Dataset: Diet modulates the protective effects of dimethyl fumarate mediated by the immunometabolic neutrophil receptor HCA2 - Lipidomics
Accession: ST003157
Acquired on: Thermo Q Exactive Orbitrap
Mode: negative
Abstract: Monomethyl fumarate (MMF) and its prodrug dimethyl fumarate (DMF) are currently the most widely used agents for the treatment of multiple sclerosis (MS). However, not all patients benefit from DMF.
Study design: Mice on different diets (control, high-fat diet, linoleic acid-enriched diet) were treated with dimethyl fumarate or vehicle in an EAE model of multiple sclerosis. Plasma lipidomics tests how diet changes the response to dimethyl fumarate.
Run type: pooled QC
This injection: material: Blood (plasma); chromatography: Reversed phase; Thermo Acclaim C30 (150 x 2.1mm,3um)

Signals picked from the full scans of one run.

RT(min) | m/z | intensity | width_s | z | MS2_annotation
9.62 | 797.605 | 3.1e7 | 19 | 1 |
9.62 | 737.584 | 4.3e6 | 16 | 1 |
9.62 | 792.555 | 3.1e6 | 16 | 1 | C45H80NO8P [M-H]-
9.62 | 920.564 | 1.9e6 | 19 | 1 | C48H84NNaO12P-
9.62 | 796.599 | 1.9e6 | 16 | - |
9.62 | 836.581 | 9.4e5 | 16 | 1 | C47H83NO9P-
9.62 | 1605.181 | 6.0e5 | 16 | 1 |
9.62 | 1581.180 | 6.0e5 | 16 | 1 |
9.62 | 1643.110 | 5.8e5 | 16 | 1 |
9.62 | 1550.209 | 4.8e5 | 13 | 1 |
9.62 | 1673.164 | 4.0e5 | 16 | 1 |
9.62 | 1661.158 | 3.6e5 | 16 | 1 |
9.66 | 885.551 | 1.3e8 | 13 | 1 |
9.66 | 953.538 | 7.3e6 | 13 | 1 |
9.66 | 1772.106 | 2.7e6 | 13 | 1 |
9.66 | 1021.525 | 2.3e6 | 16 | 1 |
9.66 | 1638.155 | 2.2e6 | 16 | 1 |
9.66 | 1669.127 | 2.1e6 | 13 | 1 |
9.66 | 1693.127 | 1.8e6 | 13 | 1 |
9.66 | 790.562 | 1.5e6 | 16 | 1 |
9.66 | 1794.087 | 1.5e6 | 13 | 1 |
9.66 | 1775.125 | 1.0e6 | 13 | 1 |
9.66 | 1706.144 | 9.8e5 | 16 | 1 |
9.66 | 1737.113 | 9.4e5 | 13 | 1 |
9.66 | 1761.115 | 8.3e5 | 16 | 1 |
9.66 | 1636.152 | 7.0e5 | 16 | 1 |
9.66 | 1862.070 | 6.0e5 | 13 | 1 |
9.66 | 1805.099 | 5.3e5 | 16 | 1 |
9.66 | 2578.651 | 4.9e5 | 13 | - |
9.66 | 1829.100 | 4.1e5 | 16 | 1 |
9.66 | 2557.682 | 4.0e5 | 13 | - |
9.66 | 2582.679 | 3.7e5 | 13 | 1 |
9.66 | 1704.144 | 3.5e5 | 19 | 1 |
9.66 | 2614.671 | 3.5e5 | 13 | - |
9.66 | 2646.630 | 3.5e5 | 10 | 1 |
9.73 | 746.514 | 2.7e6 | 13 | 1 |
9.73 | 740.524 | 2.1e6 | 16 | 1 | PE 36:3, C41H76NO8P [M-H]-
9.73 | 1089.513 | 1.2e6 | 16 | 1 |
9.73 | 1157.500 | 5.9e5 | 19 | 1 |
9.73 | 862.597 | 5.7e5 | 19 | 1 |
9.79 | 878.593 | 5.0e6 | 18 | 1 | C48H84NO8P [M+HCOO]-
9.79 | 810.567 | 1.9e6 | 15 | 1 |
9.79 | 794.569 | 5.7e5 | 27 | 1 |
9.79 | 946.580 | 5.6e5 | 15 | 1 | C50H86NNaO12P-
9.79 | 818.578 | 3.6e5 | 21 | - |
9.83 | 922.579 | 7.3e5 | 29 | 1 |
9.83 | 772.530 | 5.3e5 | 11 | 1 |
9.83 | 990.566 | 4.5e5 | 32 | 1 |
9.87 | 861.552 | 9.2e6 | 13 | 1 |
9.87 | 840.578 | 2.9e6 | 16 | 1 | PC 37:4, C45H82NO8P [M+HCOO]-
9.87 | 851.631 | 1.6e6 | 13 | 1 |
9.92 | 929.540 | 1.3e6 | 13 | 1 |
9.92 | 997.527 | 6.0e5 | 10 | 1 |
9.92 | 1065.515 | 4.1e5 | 10 | 1 |
9.92 | 908.566 | 3.8e5 | 16 | 1 | C47H84NNaO12P-
9.92 | 810.532 | 3.7e5 | 13 | 1 |
10.01 | 709.555 | 1.2e6 | 13 | 1 |
10.01 | 764.527 | 1.1e6 | 13 | 1 | PE 38:5, C43H76NO8P [M-H]-
10.17 | 812.584 | 4.1e6 | 19 | 1 |
10.17 | 952.553 | 5.1e5 | 13 | 1 |
10.17 | 880.571 | 5.0e5 | 10 | 1 |
10.17 | 786.568 | 5.0e5 | 16 | 1 |
10.17 | 948.558 | 3.9e5 | 13 | 1 |
10.22 | 816.578 | 5.6e6 | 17 | 1 | PC 35:2, C43H82NO8P [M+HCOO]-
10.22 | 838.598 | 3.7e6 | 17 | 1 |
10.22 | 722.515 | 2.8e6 | 11 | 1 | C41H74NO7P [M-H]-
10.22 | 884.566 | 7.4e5 | 13 | - | C45H84NNaO12P-
10.22 | 756.557 | 6.5e5 | 17 | 1 | C42H79NO8P-
10.22 | 906.585 | 5.4e5 | 14 | 1 | C48H86NNaO11P-
10.22 | 790.503 | 5.3e5 | 11 | 1 |
10.22 | 752.562 | 5.1e5 | 19 | 1 |
10.22 | 1020.541 | 4.0e5 | 13 | 1 |
10.22 | 974.574 | 3.5e5 | 14 | 1 |
10.26 | 473.400 | 6.0e6 | 12 | 1 |
10.26 | 896.565 | 1.9e6 | 18 | 1 |
10.26 | 964.552 | 1.3e6 | 15 | 1 |
10.26 | 1032.540 | 9.0e5 | 15 | 1 |
10.26 | 842.593 | 7.0e5 | 23 | - |
10.26 | 1100.527 | 5.9e5 | 17 | 1 |
10.26 | 519.406 | 5.5e5 | 12 | - |
10.26 | 1168.515 | 3.6e5 | 17 | 1 |
10.32 | 828.578 | 1.5e7 | 18 | 1 |
10.32 | 768.556 | 1.6e6 | 18 | 1 | C43H80NO8P [M-H]-
10.32 | 748.530 | 8.3e5 | 18 | 1 |
10.32 | 664.329 | 7.3e5 | 9 | - |
10.32 | 678.381 | 4.7e5 | 9 | - |
10.32 | 654.300 | 4.0e5 | 9 | - |
10.37 | 854.593 | 5.9e6 | 28 | - | PC 38:4, C46H84NO8P [M+HCOO]-
10.37 | 856.600 | 9.6e5 | 28 | - |
10.37 | 794.573 | 4.4e5 | 27 | 1 |
10.37 | 1662.170 | 3.7e5 | 19 | 1 |
10.42 | 878.593 | 3.2e7 | 16 | 1 | PC 40:6, C48H84NO8P [M+HCOO]-
10.42 | 946.580 | 4.1e6 | 16 | 1 |
10.42 | 887.566 | 2.8e6 | 16 | 1 | PI 38:3, C47H85O13P [M-H]-
10.42 | 1014.568 | 2.3e6 | 12 | 1 |
10.42 | 818.571 | 2.2e6 | 12 | 1 |
10.42 | 1082.555 | 1.3e6 | 12 | 1 |
10.42 | 911.567 | 1.2e6 | 12 | 1 | PI 40:5, C49H85O13P [M-H]-
10.42 | 1150.542 | 7.6e5 | 12 | 1 |
10.42 | 1712.184 | 5.6e5 | 12 | 1 |
10.42 | 1781.178 | 5.0e5 | 12 | 1 |
10.42 | 904.608 | 4.7e5 | 19 | 1 |
10.42 | 1218.529 | 4.6e5 | 12 | 1 |
10.42 | 843.592 | 4.3e5 | 36 | - |
10.42 | 1848.160 | 3.6e5 | 12 | - |
10.47 | 775.598 | 3.1e6 | 15 | 1 | SM 36:1;O2, C41H83N2O6P [M+HCOO]-
10.47 | 788.582 | 1.2e6 | 18 | 1 |
10.47 | 1452.857 | 9.2e5 | 16 | 1 |
10.47 | 715.576 | 8.6e5 | 19 | 1 |
10.47 | 582.511 | 8.4e5 | 12 | - |
10.47 | 914.536 | 5.6e5 | 15 | 1 |
10.47 | 536.505 | 3.8e5 | 12 | - |
10.47 | 1612.152 | 3.7e5 | 19 | 1 |
10.47 | 982.523 | 3.6e5 | 12 | - |
10.53 | 778.561 | 1.2e7 | 18 | 1 |
10.53 | 824.545 | 2.7e6 | 15 | 1 |
10.53 | 718.540 | 2.0e6 | 18 | 1 |
10.53 | 846.548 | 9.7e5 | 15 | 1 |
10.53 | 1144.514 | 4.0e5 | 22 | - |
10.53 | 1774.142 | 3.8e5 | 13 | 1 |
10.53 | 892.535 | 3.4e5 | 15 | - |
10.58 | 1008.539 | 1.6e6 | 23 | 1 |
10.58 | 1538.135 | 9.3e5 | 16 | 1 |
10.58 | 1638.166 | 8.7e5 | 12 | 1 |
10.58 | 1426.841 | 8.3e5 | 12 | 1 |
10.58 | 1076.526 | 7.7e5 | 23 | 1 |
10.58 | 698.514 | 6.4e5 | 12 | 1 |
10.58 | 1706.155 | 5.1e5 | 15 | 1 |
10.58 | 361.163 | 5.0e5 | 80 | 1 |
10.58 | 1606.121 | 4.6e5 | 12 | 1 |
10.63 | 872.564 | 1.1e7 | 20 | 1 |
10.63 | 940.551 | 3.5e6 | 23 | 1 |
10.63 | 1768.114 | 1.3e6 | 20 | 1 |
10.63 | 804.499 | 1.2e6 | 20 | 1 |
10.63 | 2459.692 | 9.7e5 | 16 | 1 |
10.63 | 950.506 | 6.7e5 | 16 | - |
10.63 | 848.602 | 6.1e5 | 16 | 1 |
10.63 | 821.566 | 4.8e5 | 20 | 1 |
10.63 | 724.529 | 4.7e5 | 16 | 1 |
10.63 | 804.476 | 4.3e5 | 16 | - |
10.63 | 866.590 | 3.9e5 | 16 | - |
10.67 | 804.577 | 1.7e8 | 20 | 1 |
10.67 | 744.555 | 2.3e7 | 20 | 1 |
10.67 | 1564.152 | 1.2e7 | 16 | 1 |
10.67 | 1632.138 | 5.7e6 | 16 | 1 |
10.67 | 1700.127 | 2.7e6 | 16 | 1 |
10.67 | 818.592 | 1.7e6 | 13 | 1 |
10.67 | 2323.720 | 1.6e6 | 13 | 1 |
10.67 | 2391.705 | 1.4e6 | 16 | 1 |
10.67 | 794.545 | 8.4e5 | 13 | 1 |
10.67 | 1836.101 | 5.7e5 | 20 | 1 |
10.67 | 2527.677 | 5.5e5 | 13 | 1 |
10.67 | 886.580 | 4.5e5 | 20 | - |
10.67 | 2349.733 | 4.3e5 | 13 | - |
10.67 | 2596.667 | 4.1e5 | 13 | 1 |
10.67 | 2417.721 | 3.8e5 | 13 | 1 |
10.74 | 1590.167 | 2.3e6 | 16 | 1 |
10.74 | 1478.872 | 1.4e6 | 17 | 1 |
10.74 | 1658.156 | 1.2e6 | 13 | 1 |
10.74 | 1726.144 | 7.4e5 | 17 | 1 |
10.74 | 1018.494 | 4.1e5 | 20 | - |
10.79 | 771.575 | 1.2e6 | 20 | 1 |
10.79 | 967.570 | 4.4e5 | 14 | - |
10.79 | 827.628 | 4.1e5 | 14 | - |
10.79 | 1794.130 | 3.9e5 | 17 | 1 |
10.79 | 1034.555 | 3.5e5 | 17 | - |
10.85 | 1614.167 | 3.9e6 | 16 | 1 |
10.85 | 1682.156 | 1.8e6 | 16 | 1 |
10.85 | 800.546 | 1.5e6 | 13 | 1 |
10.85 | 790.540 | 1.3e6 | 13 | 1 |
10.85 | 2424.751 | 1.0e6 | 14 | 1 |
10.85 | 1750.145 | 8.9e5 | 19 | 1 |
10.85 | 1818.131 | 4.6e5 | 16 | - |
10.91 | 854.593 | 1.8e8 | 16 | 1 | PC 38:4, C46H84NO8P [M+HCOO]-
10.91 | 794.571 | 1.5e7 | 16 | 1 |
10.91 | 1664.185 | 9.7e6 | 16 | 1 |
10.91 | 880.607 | 2.3e6 | 23 | 1 |
10.91 | 868.607 | 1.8e6 | 16 | 1 | C47H86NO8P [M+HCOO]-
10.91 | 2473.763 | 1.0e6 | 12 | 1 |
10.91 | 844.565 | 8.8e5 | 20 | 1 |
10.91 | 2492.739 | 7.5e5 | 14 | 1 |
10.91 | 898.619 | 4.2e5 | 12 | 1 |
10.91 | 2559.725 | 4.2e5 | 16 | 1 |
10.91 | 801.611 | 3.7e5 | 14 | - |
10.96 | 922.580 | 1.1e7 | 20 | 1 |
10.96 | 1732.171 | 3.9e6 | 16 | 1 |
10.96 | 1800.157 | 2.1e6 | 16 | 1 |
10.96 | 1868.143 | 1.0e6 | 16 | 1 |
10.96 | 2541.750 | 8.4e5 | 12 | 1 |
10.96 | 832.552 | 8.1e5 | 12 | 1 |
10.96 | 2609.733 | 6.4e5 | 12 | 1 |
10.96 | 936.596 | 5.2e5 | 20 | 1 |
10.96 | 871.580 | 4.3e5 | 23 | - |
10.96 | 2677.721 | 4.1e5 | 12 | 1 |
10.96 | 1452.859 | 4.1e5 | 12 | 1 |
10.96 | 864.612 | 3.5e5 | 16 | - |
11.02 | 990.567 | 3.8e6 | 20 | 1 |
11.02 | 1058.555 | 1.7e6 | 16 | 1 |
11.02 | 1126.541 | 8.3e5 | 12 | 1 |
11.02 | 748.530 | 6.5e5 | 12 | 1 | C43H76NO7P [M-H]-
11.02 | 1936.132 | 5.6e5 | 12 | 1 |
11.02 | 1697.160 | 5.2e5 | 16 | - |
11.02 | 726.590 | 3.9e5 | 12 | - |
11.06 | 887.566 | 1.0e7 | 16 | 1 | PI 38:3, C47H85O13P [M-H]-
11.06 | 955.554 | 1.0e6 | 12 | - |
11.06 | 1000.522 | 8.1e5 | 20 | - |
11.06 | 1068.510 | 6.9e5 | 16 | - |
11.06 | 1699.160 | 3.4e5 | 16 | 1 |
11.12 | 1708.170 | 1.5e6 | 16 | 1 |
11.12 | 1776.158 | 9.3e5 | 12 | 1 |
11.12 | 716.524 | 8.2e5 | 16 | 1 | PE 34:1, C39H76NO8P [M-H]-
11.12 | 853.645 | 7.5e5 | 12 | - |
11.12 | 1844.145 | 5.1e5 | 26 | 1 |
11.12 | 2562.737 | 4.6e5 | 19 | 1 |
11.17 | 1640.184 | 2.7e6 | 13 | 1 |
11.17 | 976.524 | 8.1e5 | 12 | 1 |
11.17 | 2425.765 | 6.5e5 | 16 | 1 |
11.17 | 1590.169 | 6.5e5 | 16 | 1 |
11.17 | 2494.750 | 5.7e5 | 19 | 1 |
11.17 | 1673.160 | 4.8e5 | 13 | 1 |
11.22 | 830.593 | 2.8e8 | 16 | 1 | PC 36:2, C44H84NO8P [M+HCOO]-
11.22 | 770.571 | 3.1e7 | 16 | 1 |
11.22 | 1616.183 | 2.4e7 | 16 | 1 |
11.22 | 1684.172 | 6.9e6 | 18 | 1 |
11.22 | 2401.767 | 3.9e6 | 16 | 1 |
11.22 | 844.607 | 2.7e6 | 16 | 1 | PC 36:2, C44H84NO8P [M+CH3COO]-
11.22 | 2469.751 | 2.3e6 | 16 | 1 |
11.22 | 874.617 | 8.5e5 | 18 | 1 |
11.22 | 742.538 | 5.7e5 | 22 | 1 |
11.22 | 771.517 | 4.5e5 | 16 | - |
11.22 | 1606.156 | 4.5e5 | 16 | 1 |
11.22 | 772.526 | 3.8e5 | 12 | - |
11.22 | 1044.514 | 3.7e5 | 33 | 1 |
11.28 | 898.580 | 1.3e7 | 28 | 1 | C46H86NNaO12P-
11.28 | 1752.158 | 2.9e6 | 21 | 1 |
11.28 | 2537.736 | 1.1e6 | 18 | 1 |
11.28 | 820.563 | 1.1e6 | 21 | 1 |
11.28 | 912.595 | 6.4e5 | 24 | 1 |
11.28 | 847.583 | 4.8e5 | 24 | 1 |
11.33 | 1552.133 | 1.1e6 | 12 | 1 |
11.33 | 2605.723 | 5.4e5 | 21 | 1 |
11.38 | 766.540 | 1.1e7 | 12 | 1 |
11.38 | 966.568 | 4.4e6 | 32 | 1 |
11.38 | 1820.145 | 1.3e6 | 24 | 1 |
11.38 | 834.527 | 1.1e6 | 15 | 1 |
11.38 | 1620.103 | 3.9e5 | 9 | 1 |
11.43 | 863.566 | 2.0e6 | 12 | 1 | PI 36:1, C45H85O13P [M-H]-
11.43 | 1888.132 | 6.9e5 | 16 | 1 |
11.43 | 1466.874 | 4.6e5 | 14 | 1 |
11.43 | 834.566 | 4.3e5 | 14 | 1 |
11.43 | 1956.121 | 4.1e5 | 16 | 1 |
11.43 | 902.517 | 3.7e5 | 14 | 1 |
11.48 | 1034.556 | 2.4e6 | 20 | 1 |
11.48 | 1102.544 | 1.5e6 | 20 | 1 |
11.52 | 1170.532 | 9.2e5 | 22 | 1 |
11.52 | 808.552 | 7.7e5 | 14 | 1 |
11.52 | 1238.518 | 6.0e5 | 19 | 1 |
11.52 | 1306.505 | 3.5e5 | 19 | 1 |
11.67 | 810.530 | 1.1e6 | 12 | 1 |
11.67 | 878.517 | 6.1e5 | 12 | 1 |
11.67 | 946.505 | 4.7e5 | 9 | 1 |
11.67 | 1014.493 | 3.4e5 | 9 | 1 |
11.70 | 742.542 | 5.5e6 | 12 | 1 |
11.70 | 840.615 | 6.1e5 | 19 | 1 |
11.70 | 750.547 | 4.2e5 | 15 | 1 |
11.73 | 866.630 | 4.0e5 | 18 | 1 |
11.76 | 880.610 | 1.7e7 | 17 | 1 |
11.76 | 948.597 | 2.5e6 | 17 | 1 |
11.76 | 1016.586 | 1.4e6 | 17 | 1 |
11.76 | 1084.573 | 9.0e5 | 17 | 1 |
11.76 | 1152.561 | 5.7e5 | 19 | 1 |
11.80 | 818.594 | 1.6e6 | 19 | 1 |
11.80 | 864.614 | 3.5e5 | 19 | 1 |
11.80 | 1692.219 | 3.4e5 | 14 | 1 |
11.87 | 856.610 | 2.1e7 | 17 | 1 | PC 38:3, C46H86NO8P [M+HCOO]-
11.87 | 924.598 | 2.9e6 | 21 | 1 | C48H88NNaO12P-
11.87 | 774.546 | 2.7e6 | 13 | 1 |
11.87 | 796.588 | 1.6e6 | 17 | 1 | C45H84NO8P [M-H]-
11.87 | 992.586 | 1.6e6 | 24 | 1 |
11.87 | 1060.573 | 1.0e6 | 26 | 1 |
11.87 | 842.535 | 4.1e5 | 13 | 1 |
11.96 | 1128.561 | 7.3e5 | 26 | 1 |
11.96 | 1196.548 | 4.6e5 | 26 | 1 |
11.96 | 810.568 | 3.5e5 | 13 | 1 |
11.96 | 1264.534 | 3.4e5 | 26 | 1 |
11.99 | 838.600 | 3.5e5 | 16 | 1 |
12.02 | 764.585 | 7.5e5 | 20 | 1 |
12.10 | 790.601 | 1.7e6 | 19 | 1 |
12.10 | 868.612 | 1.1e6 | 14 | 1 | C47H86NO8P [M+HCOO]-
12.23 | 889.588 | 5.6e5 | 13 | 1 |
12.23 | 792.561 | 4.0e5 | 12 | 1 |
12.28 | 776.566 | 1.5e6 | 13 | 1 |
12.28 | 844.554 | 3.4e5 | 13 | 1 |
12.45 | 1480.894 | 9.0e6 | 12 | 1 |
12.45 | 750.548 | 3.4e6 | 14 | 1 |
12.45 | 1548.881 | 1.5e6 | 14 | 1 |
12.45 | 840.616 | 1.1e6 | 18 | 1 |
12.45 | 818.536 | 7.2e5 | 14 | 1 |
12.45 | 1616.868 | 6.0e5 | 16 | 1 |
12.45 | 912.599 | 4.0e5 | 18 | 1 |
12.45 | 886.523 | 3.7e5 | 14 | 1 |
12.49 | 844.611 | 2.7e6 | 18 | 1 |
12.49 | 882.627 | 1.9e6 | 15 | 1 |
12.58 | 856.611 | 9.8e6 | 16 | 1 | PC 38:3, C46H86NO8P [M+HCOO]-
12.58 | 924.599 | 1.6e6 | 16 | 1 |
12.58 | 992.586 | 1.1e6 | 16 | 1 |
12.58 | 1060.574 | 7.9e5 | 17 | 1 |
12.58 | 796.589 | 7.6e5 | 16 | 1 | C45H83NO8P-
12.58 | 1128.562 | 5.9e5 | 16 | 1 |
12.61 | 1196.549 | 4.1e5 | 17 | 1 |
12.73 | 1454.878 | 5.6e6 | 14 | 1 |
12.73 | 829.648 | 1.3e6 | 17 | 1 | SM 40:2;O2, C45H89N2O6P [M+HCOO]-
12.73 | 1522.864 | 9.4e5 | 14 | 1 |
12.73 | 1590.851 | 4.3e5 | 14 | 1 |
12.80 | 942.569 | 3.4e5 | 13 | 1 |
12.82 | 806.594 | 3.6e6 | 16 | 1 |
12.82 | 803.630 | 8.8e5 | 19 | 1 | SM 38:1;O2, C43H87N2O6P [M+HCOO]-
12.82 | 874.581 | 4.7e5 | 16 | 1 |
12.82 | 746.572 | 4.1e5 | 19 | 1 |
12.87 | 726.546 | 1.1e6 | 16 | 1 | C41H78NO7P [M-H]-
12.87 | 816.615 | 5.6e5 | 18 | 1 |
12.92 | 752.561 | 1.8e6 | 14 | 1 |
12.92 | 859.627 | 8.7e5 | 17 | - |
12.92 | 361.163 | 4.0e5 | 27 | 1 |
12.97 | 832.609 | 6.9e7 | 19 | 1 |
12.97 | 900.596 | 7.9e6 | 20 | 1 |
12.97 | 772.586 | 6.8e6 | 16 | 1 | C43H84NO8P [M-H]-
12.97 | 968.583 | 4.3e6 | 22 | 1 |
12.97 | 1620.214 | 2.4e6 | 14 | 1 |
12.97 | 1688.202 | 1.7e6 | 14 | 1 |
12.97 | 1756.189 | 1.5e6 | 14 | 1 |
12.97 | 1824.175 | 1.2e6 | 16 | 1 |
12.97 | 1892.163 | 6.8e5 | 19 | 1 |
12.97 | 846.623 | 6.6e5 | 19 | 1 |
12.97 | 978.539 | 4.0e5 | 16 | 1 |
12.97 | 890.568 | 3.6e5 | 22 | 1 |
12.97 | 1046.526 | 3.5e5 | 19 | 1 |
12.97 | 914.612 | 3.5e5 | 19 | 1 | C47H90NNaO12P-
12.97 | 849.596 | 3.5e5 | 20 | 1 |
13.03 | 855.660 | 8.6e6 | 18 | 1 | SM 42:3;O2, C47H91N2O6P [M+HCOO]-
13.03 | 1036.571 | 2.7e6 | 23 | 1 |
13.03 | 1104.558 | 1.6e6 | 25 | 1 |
13.03 | 923.648 | 1.4e6 | 18 | 1 | C49H93N2NaO10P-
13.03 | 1172.545 | 1.1e6 | 25 | 1 |
13.03 | 795.638 | 1.0e6 | 18 | 1 |
13.03 | 991.635 | 7.3e5 | 16 | 1 |
13.03 | 822.580 | 5.8e5 | 20 | 1 |
13.03 | 1643.269 | 5.2e5 | 16 | 1 |
13.03 | 1711.256 | 4.5e5 | 13 | 1 |
13.03 | 1960.148 | 4.4e5 | 18 | 1 |
13.03 | 1779.243 | 4.2e5 | 13 | 1 |
13.07 | 1059.623 | 4.1e5 | 18 | 1 |
13.07 | 1114.513 | 3.9e5 | 23 | 1 |
13.13 | 1240.532 | 6.6e5 | 29 | 1 |
13.13 | 1308.519 | 4.0e5 | 31 | 1 |
13.22 | 826.645 | 3.7e5 | 12 | 1 |
13.29 | 728.563 | 6.7e5 | 14 | 1 |
13.32 | 776.564 | 4.5e5 | 15 | 1 |
13.35 | 858.627 | 2.2e6 | 19 | 1 | PC 38:2, C46H88NO8P [M+HCOO]-
13.35 | 829.649 | 1.1e6 | 16 | 1 |
13.35 | 882.627 | 4.5e5 | 18 | 1 |
13.35 | 800.630 | 3.8e5 | 13 | 1 |
13.35 | 926.616 | 3.7e5 | 23 | 1 |
13.42 | 744.560 | 5.9e5 | 14 | 1 |
13.55 | 852.663 | 6.4e5 | 12 | 1 | C49H90NO10-
13.89 | 1468.897 | 2.8e6 | 12 | 1 |
13.89 | 843.666 | 1.0e6 | 15 | 1 |
13.89 | 1536.884 | 5.0e5 | 12 | 1 |
13.94 | 842.678 | 4.5e5 | 11 | - |
14.25 | 802.582 | 6.3e5 | 12 | 1 | C47H82NO7P [M-H]-
14.28 | 846.629 | 4.3e5 | 18 | 1 |
14.49 | 529.466 | 8.6e5 | 10 | 1 |
14.49 | 780.598 | 4.3e5 | 12 | 1 |
14.58 | 843.666 | 6.8e5 | 16 | 1 |
14.66 | 804.596 | 8.4e5 | 12 | 1 | C47H84NO7P [M-H]-
14.81 | 778.577 | 1.4e6 | 13 | 1 | C45H82NO7P [M-H]-
14.85 | 1129.626 | 1.5e6 | 17 | 1 |
14.85 | 1197.613 | 9.5e5 | 18 | 1 |
14.85 | 1265.600 | 7.3e5 | 18 | 1 |
14.85 | 1333.588 | 4.9e5 | 20 | 1 |
14.85 | 868.645 | 4.1e5 | 18 | 1 |
14.85 | 1401.575 | 3.6e5 | 23 | 1 |
14.89 | 857.677 | 3.6e7 | 15 | 1 | SM 42:2;O2, C47H93N2O6P [M+HCOO]-
14.89 | 1482.905 | 6.8e6 | 13 | 1 |
14.89 | 925.664 | 6.7e6 | 15 | 1 | C49H95N2NaO10P-
14.89 | 797.654 | 4.1e6 | 15 | 1 |
14.89 | 993.651 | 3.4e6 | 17 | 1 |
14.89 | 1061.639 | 2.3e6 | 17 | 1 |
14.89 | 1550.892 | 8.9e5 | 13 | 1 |
14.89 | 1738.338 | 5.9e5 | 11 | 1 |
14.89 | 1670.352 | 5.4e5 | 11 | 1 |
14.89 | 1806.325 | 5.3e5 | 13 | 1 |
14.89 | 1874.311 | 4.1e5 | 13 | 1 |
14.89 | 1618.878 | 3.7e5 | 13 | 1 |
14.89 | 847.648 | 3.5e5 | 15 | 1 |
14.94 | 730.577 | 4.8e5 | 14 | 1 | C41H82NO7P [M-H]-
14.94 | 871.693 | 3.6e5 | 15 | 1 |
14.94 | 1003.607 | 3.6e5 | 15 | 1 |
15.07 | 860.640 | 8.7e5 | 26 | 1 |
15.07 | 834.625 | 8.0e5 | 18 | 1 | PC 36:0, C44H88NO8P [M+HCOO]-
